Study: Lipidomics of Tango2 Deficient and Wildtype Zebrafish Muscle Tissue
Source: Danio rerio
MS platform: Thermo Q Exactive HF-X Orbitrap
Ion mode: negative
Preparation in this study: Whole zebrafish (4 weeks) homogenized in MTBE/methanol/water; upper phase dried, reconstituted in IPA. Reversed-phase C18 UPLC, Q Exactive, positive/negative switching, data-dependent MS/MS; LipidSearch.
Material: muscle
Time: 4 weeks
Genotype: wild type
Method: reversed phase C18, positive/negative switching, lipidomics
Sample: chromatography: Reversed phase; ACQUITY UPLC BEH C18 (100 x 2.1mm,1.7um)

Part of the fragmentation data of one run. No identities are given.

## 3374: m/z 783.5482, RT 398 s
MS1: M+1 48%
  60.9339 5
  96.9594 4
  215.0334 6
  215.0592 29
  269.2492 100
  513.2900 7
  783.5475 42

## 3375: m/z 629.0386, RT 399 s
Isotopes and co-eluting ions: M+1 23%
  60.9296 5
  62.0051 2
  172.9886 2
  416.0335 2
  609.0415 3
  629.0396 100

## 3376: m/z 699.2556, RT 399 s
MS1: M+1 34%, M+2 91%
  62.0544 4
  81.0798 4
  88.0739 4
  132.0537 4
  160.0358 5
  160.8416 100
  213.9989 4
  215.9607 13
  215.9866 39
  241.8844 12
  266.8334 4
  650.2557 4
  699.2549 34

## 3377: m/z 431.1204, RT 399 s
  160.8415 100
  161.8418 13
  162.8386 79
  171.0557 5
  173.0580 34
  199.0375 51
  215.9359 27
  215.9613 9
  231.0108 4
  231.0752 83
  350.9878 7
  370.9865 4
  390.9918 8
  411.0011 15

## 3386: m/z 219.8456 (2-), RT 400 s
  129.8666 1
  159.8931 1
  160.8416 16
  184.8761 1
  201.8342 2
  201.8801 1
  202.8865 2
  219.8455 100

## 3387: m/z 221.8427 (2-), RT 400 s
  162.8386 23
  176.8363 2
  186.8727 1
  203.8316 3
  204.8834 1
  221.8425 100

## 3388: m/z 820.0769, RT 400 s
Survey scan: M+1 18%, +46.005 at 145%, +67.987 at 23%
  60.9261 26
  158.1644 15
  276.7565 15
  445.9239 15
  574.0102 17
  701.5760 20
  730.5281 14
  798.7145 15
  820.0706 100

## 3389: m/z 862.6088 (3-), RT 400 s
  701.7440 100

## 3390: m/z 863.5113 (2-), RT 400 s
  240.4476 31
  435.0192 100
  649.0489 34
  650.0460 38
  701.7549 52
  1058.6830 32
  1233.6741 35

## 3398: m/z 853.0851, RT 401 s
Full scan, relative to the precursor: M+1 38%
  213.0137 26
  218.1305 75
  600.6829 15
  845.1418 17
  853.0883 100

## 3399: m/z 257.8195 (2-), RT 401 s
  219.8455 47
  221.8425 100

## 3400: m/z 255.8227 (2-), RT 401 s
  219.8454 100

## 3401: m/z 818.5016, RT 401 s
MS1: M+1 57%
  72.0352 11
  196.1927 12
  215.7610 100
  215.7870 25
  275.2024 88
  340.8191 12
  402.7287 11
  546.1771 11

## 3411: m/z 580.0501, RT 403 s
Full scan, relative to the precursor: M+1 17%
  59.9956 1
  60.9285 2
  102.9638 1
  110.8551 1
  301.7057 2
  367.0341 9
  418.6655 1
  491.0463 2
  559.0356 2
  560.0421 2
  568.2569 1
  580.0502 100

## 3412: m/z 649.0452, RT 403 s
  60.9289 4
  213.0146 3
  367.0187 2
  387.0259 2
  435.0226 22
  436.0379 2
  580.0529 3
  629.0416 2
  649.0463 100

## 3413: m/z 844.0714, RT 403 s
  90.8687 82
  154.9966 84
  508.9407 80
  625.7230 94
  660.1213 81
  734.9221 92
  741.2178 100

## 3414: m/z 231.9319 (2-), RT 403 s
  60.5879 10
  84.9376 14
  99.9249 82
  100.9324 31
  115.9199 46
  116.9275 42
  127.8695 76
  128.8775 10
  129.9358 28
  142.9435 34
  143.9512 42
  144.9228 21
  147.9466 10
  157.9308 10
  159.0421 9
  159.8593 27
  175.9414 100
  181.8969 13
  186.9341 41
  187.9415 50
  218.6613 21
  218.9230 12

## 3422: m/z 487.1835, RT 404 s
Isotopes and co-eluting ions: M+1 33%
  60.9350 9
  73.0397 79
  85.0401 9
  161.1582 5
  169.8845 6
  173.0575 10
  259.1068 100
  305.7964 6
  363.0315 6
  369.2527 7
  487.1839 65

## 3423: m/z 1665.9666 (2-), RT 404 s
  189.3605 22
  219.0888 100
  240.8222 24
  258.1649 25
  296.9775 27
  301.7014 26
  763.0901 25
  883.6039 26
  1164.2107 25
  1194.8728 26
  1409.6814 27
  1437.4659 30

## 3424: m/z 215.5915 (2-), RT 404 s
  125.8724 100
  126.8805 8
  157.8625 28
  166.9927 5
  194.9873 8
  219.1039 5

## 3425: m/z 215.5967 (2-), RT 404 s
  125.8724 100
  126.8801 8
  157.8625 27
  166.9924 6
  194.9880 8
  219.4896 5

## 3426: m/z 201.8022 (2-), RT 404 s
  141.8676 5
  159.8931 14
  164.8356 100
  166.8327 31
  201.8018 84
  219.8453 7

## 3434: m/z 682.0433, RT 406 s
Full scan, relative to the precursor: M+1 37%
  60.9274 7
  60.9305 7
  128.9693 5
  143.0105 26
  160.8413 6
  213.0148 39
  239.0105 8
  416.5034 5
  453.0334 100
  472.4499 5
  650.0488 9
  682.0426 58

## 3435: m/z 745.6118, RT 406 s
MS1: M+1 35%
  60.9267 100
  91.1277 46
  161.1037 36
  162.2006 38
  409.7159 45
  536.1998 50

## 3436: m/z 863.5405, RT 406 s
  60.9341 60
  163.1338 32
  213.0147 96
  307.9633 36
  339.8037 45
  435.0193 37
  578.5820 37
  710.4572 100
  710.6001 74
  794.8663 48

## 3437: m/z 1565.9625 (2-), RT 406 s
  257.2204 86
  350.7586 99
  537.5502 93
  733.6830 100

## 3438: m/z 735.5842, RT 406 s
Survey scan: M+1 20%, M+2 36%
  60.9244 100
  60.9275 76
  279.2331 53
  602.6510 50

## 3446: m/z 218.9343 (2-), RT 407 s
  60.6356 6
  61.9873 5
  128.8698 5
  129.8664 12
  132.9891 7
  142.8980 5
  154.9920 6
  158.8934 8
  160.8416 100
  170.9879 18
  174.9899 35
  175.0372 9
  178.9929 18
  184.8763 10
  190.9925 9
  198.9818 15
  198.9998 17
  201.8346 14
  201.8797 10
  202.8865 8

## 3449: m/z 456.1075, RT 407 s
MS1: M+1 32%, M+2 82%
  160.8415 100
  220.8529 15
  456.1044 33

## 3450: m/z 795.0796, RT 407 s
  60.9250 27
  183.0341 13
  281.2492 100
  301.7076 36
  417.7328 14
  475.6925 14
  702.1359 27
  795.0790 52

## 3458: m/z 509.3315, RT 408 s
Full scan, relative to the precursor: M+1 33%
  79.9564 100
  80.9643 8
  163.0762 15
  243.0337 15
  509.3313 97

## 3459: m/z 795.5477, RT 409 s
  134.8762 11
  205.0237 10
  219.0982 56
  239.1494 11
  278.8950 11
  281.2492 100
  301.6977 13
  795.5444 46

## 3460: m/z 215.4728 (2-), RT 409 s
  125.8724 100
  126.8803 8
  157.8625 30
  170.8704 4
  182.8595 5
  194.9879 8

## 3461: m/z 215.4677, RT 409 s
  400.9046 73
  1830.3873 97
  2044.2443 82
  2065.6243 91
  2148.2991 87
  2172.5457 100

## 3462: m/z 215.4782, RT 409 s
  432.3824 100
  637.5178 86
  681.7048 94
  1278.0500 94

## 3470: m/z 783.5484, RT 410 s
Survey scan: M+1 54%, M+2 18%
  60.9329 10
  96.9595 6
  215.0497 53
  269.2493 100
  513.2875 9
  783.5465 50

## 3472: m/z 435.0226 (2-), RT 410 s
  60.9309 1
  71.3363 1
  146.8880 1
  152.7812 1
  164.8353 1
  215.1116 1
  248.4254 1
  251.3993 1
  301.6567 1
  307.0028 1
  327.0077 2
  347.0112 2
  354.9873 1
  367.0198 1
  394.9988 1
  415.0220 3
  435.0234 100

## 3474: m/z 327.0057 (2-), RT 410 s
  60.6585 2
  60.6616 3
  126.2934 2
  131.4738 2
  217.0062 14
  242.9872 3
  266.9842 2
  286.9910 13
  307.0007 24
  327.0061 100

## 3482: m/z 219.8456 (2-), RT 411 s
  129.8664 2
  159.8945 1
  160.8415 9
  184.8762 1
  201.8350 1
  201.8792 1
  202.8871 2
  219.8455 100

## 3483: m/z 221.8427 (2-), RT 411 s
  162.8387 14
  176.8367 2
  184.8763 1
  186.8732 1
  201.8790 1
  202.8868 1
  203.8322 2
  203.8763 1
  204.8838 1
  221.8425 100

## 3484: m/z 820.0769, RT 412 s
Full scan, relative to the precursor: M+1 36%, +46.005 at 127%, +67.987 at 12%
  60.9254 31
  60.9285 30
  76.0661 15
  92.1185 16
  275.2037 32
  276.2067 40
  353.8353 16
  406.4357 17
  552.4524 17
  702.3882 18
  741.2550 21
  820.0753 100

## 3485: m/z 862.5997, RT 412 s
  60.9256 63
  213.0152 74
  248.7694 28
  249.7706 35
  301.7036 100
  361.0856 34
  435.0259 36
  446.5336 37
  639.7556 38
  702.4655 82

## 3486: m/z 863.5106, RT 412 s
  60.9262 100
  213.0146 85
  292.0240 27
  301.7085 76
  406.4445 31
  702.4999 58

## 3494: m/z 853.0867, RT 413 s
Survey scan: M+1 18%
  169.8321 13
  213.0141 20
  218.1207 75
  509.8664 13
  853.0868 100

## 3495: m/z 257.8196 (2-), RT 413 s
  219.8455 49
  221.8425 100

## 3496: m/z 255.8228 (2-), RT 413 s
  219.8455 100

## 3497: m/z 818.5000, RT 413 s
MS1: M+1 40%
  69.0059 12
  81.8997 12
  126.0246 15
  215.9607 100
  215.9858 34
  275.2026 48
  351.2609 14

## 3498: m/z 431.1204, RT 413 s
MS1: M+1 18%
  57.0084 6
  125.0973 5
  160.8421 20
  162.8387 15
  173.0579 47
  187.0980 8
  199.0374 73
  215.9455 13
  215.9712 38
  231.0111 8
  231.0753 100
  342.9780 5
  370.9935 8
  390.9949 20
  411.0038 22
  431.1193 13

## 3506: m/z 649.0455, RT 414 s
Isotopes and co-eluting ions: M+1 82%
  61.9870 1
  213.0148 4
  215.1804 21
  303.2481 1
  329.9012 1
  347.0122 3
  367.0169 2
  370.4146 1
  387.0293 2
  435.0231 19
  446.0048 2
  528.7656 2
  617.5062 1
  629.0404 3
  649.0460 100

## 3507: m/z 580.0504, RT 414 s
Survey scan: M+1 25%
  60.9306 2
  222.8836 1
  249.0847 1
  276.0264 1
  301.7095 2
  367.0351 9
  471.0250 1
  491.0462 2
  559.0425 1
  560.0467 2
  580.0504 100

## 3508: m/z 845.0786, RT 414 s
  85.0039 9
  128.8307 9
  215.7549 19
  215.7804 100
  291.2263 9
  321.3139 11
  399.4257 10
  845.0732 40

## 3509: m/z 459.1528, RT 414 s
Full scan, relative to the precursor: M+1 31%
  162.8382 15
  218.0897 14
  245.0910 100
  459.1573 26

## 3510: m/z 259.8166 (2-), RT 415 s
  221.8425 100
  223.8395 59

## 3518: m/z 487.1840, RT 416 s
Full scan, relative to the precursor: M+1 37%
  73.0397 68
  85.0402 9
  120.8570 5
  160.8415 6
  172.0165 5
  173.0590 9
  259.1067 100
  487.1831 54

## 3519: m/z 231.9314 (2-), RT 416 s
  60.7564 14
  84.9378 15
  99.9249 91
  100.9326 42
  115.9200 65
  116.9278 37
  127.8695 100
  128.8780 12
  129.9357 31
  142.9432 35
  143.9516 38
  144.9233 26
  147.9464 11
  157.9306 13
  159.8597 25
  175.9415 98
  181.8978 21
  186.9343 46
  187.9416 63
  204.8838 10
  215.8730 65
  218.9238 10

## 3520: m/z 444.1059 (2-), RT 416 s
  160.8417 100
  162.8387 48
  218.0319 5
  218.0571 8
  444.1041 46

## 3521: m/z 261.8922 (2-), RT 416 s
  99.9250 7
  153.8679 7
  160.8417 37
  184.8770 5
  202.8874 7
  210.8929 11
  219.3598 8
  219.3845 7
  219.8457 100
  220.8544 9
  223.8394 74
  224.9080 9
  225.7993 5
  225.8371 12
  228.9028 27
  242.9190 21
  243.8108 6
  246.8692 47
  261.8925 60
  279.8579 11

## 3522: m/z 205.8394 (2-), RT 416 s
  125.8724 100
  157.8625 25
  160.8416 29
  161.8495 27

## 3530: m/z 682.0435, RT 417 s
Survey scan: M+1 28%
  60.9251 6
  60.9284 9
  131.8883 4
  143.0110 21
  213.0148 37
  229.0099 7
  453.0336 100
  650.0520 9
  682.0425 44

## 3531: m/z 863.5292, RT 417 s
  213.0151 100
  359.2865 32
  488.9373 47
  563.3197 35

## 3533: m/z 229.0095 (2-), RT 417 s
  60.7986 2
  80.9158 30
  92.9950 2
  99.9248 2
  100.9252 3
  125.8725 8
  142.9918 1
  157.8627 3
  178.9923 2
  181.0074 1
  181.8970 5
  182.9548 2
  184.9243 1
  186.8739 2
  188.9965 4
  202.8879 1
  204.8844 4
  208.9841 1
  209.0032 6
  215.5563 9
  229.0101 100
  246.9323 1

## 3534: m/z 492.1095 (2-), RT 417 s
  56.3999 8
  59.2018 8
  60.5904 8
  60.7975 22
  70.9301 8
  78.9582 14
  82.4514 11
  140.0112 14
  143.4529 8
  162.8385 10
  184.8760 21
  196.0387 14
  202.8432 11
  202.8871 21
  215.5394 29
  215.5661 72
  220.8534 100
  421.4406 8
  456.1330 59
  472.0349 9

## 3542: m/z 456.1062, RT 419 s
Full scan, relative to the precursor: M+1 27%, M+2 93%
  160.8417 100
  220.8530 13
  456.1061 36
